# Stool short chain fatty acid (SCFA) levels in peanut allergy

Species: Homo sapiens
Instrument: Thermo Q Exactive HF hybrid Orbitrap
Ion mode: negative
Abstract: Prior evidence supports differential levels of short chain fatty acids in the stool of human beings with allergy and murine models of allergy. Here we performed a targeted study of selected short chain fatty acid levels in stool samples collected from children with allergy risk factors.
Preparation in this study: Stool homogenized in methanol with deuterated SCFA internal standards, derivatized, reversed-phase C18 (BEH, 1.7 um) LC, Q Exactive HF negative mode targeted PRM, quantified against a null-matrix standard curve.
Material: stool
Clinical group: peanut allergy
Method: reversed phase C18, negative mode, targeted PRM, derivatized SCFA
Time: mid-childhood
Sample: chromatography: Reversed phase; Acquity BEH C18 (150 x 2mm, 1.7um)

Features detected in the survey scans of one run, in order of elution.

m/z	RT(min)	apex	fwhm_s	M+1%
462.8779	4.04	2.9e4	4	-
332.8687	4.04	2.7e4	4	-
386.8407	4.04	2.6e4	3	-
343.8929	4.04	2.3e4	4	-
332.8593	4.04	1.7e4	4	-
186.8551	4.04	1.7e4	3	-
254.8429	4.04	1.3e4	3	-
164.0705	4.04	1.1e4	3	-
339.9079	4.05	2.9e4	40	-
294.8301	4.05	2.8e4	3	-
280.8244	4.05	2.6e4	3	-
190.9745	4.05	2.2e4	5	-
417.8541	4.05	1.7e4	3	-
254.8526	4.05	1.4e4	4	-
412.8531	4.05	1.2e4	4	-
182.9204	4.05	1.2e4	5	-
474.8331	4.06	2.9e4	4	-
236.8772	4.06	2.9e4	6	-
334.8799	4.06	2.8e4	8	-
314.8735	4.06	2.8e4	4	-
332.8464	4.06	2.7e4	4	-
348.8116	4.06	2.7e4	3	-
244.0123	4.06	2.5e4	5	-
305.8602	4.06	2.4e4	4	-
237.8873	4.06	2.4e4	10	-
340.8539	4.06	2.3e4	3	-
264.8588	4.06	2.3e4	4	-
310.8640	4.06	2.3e4	4	-
325.8435	4.06	2.1e4	6	-
193.9257	4.06	2.1e4	11	-
224.8605	4.06	2.1e4	4	-
365.8139	4.06	2.0e4	4	-
242.8740	4.06	2.0e4	5	-
262.8507	4.06	1.9e4	4	-
379.8203	4.06	1.8e4	5	-
204.9360	4.06	1.5e4	9	-
357.8380	4.06	1.3e4	2	-
411.8806	4.06	1.3e4	4	-
162.8922	4.07	3.1e4	25	-
320.8903	4.07	2.6e4	7	-
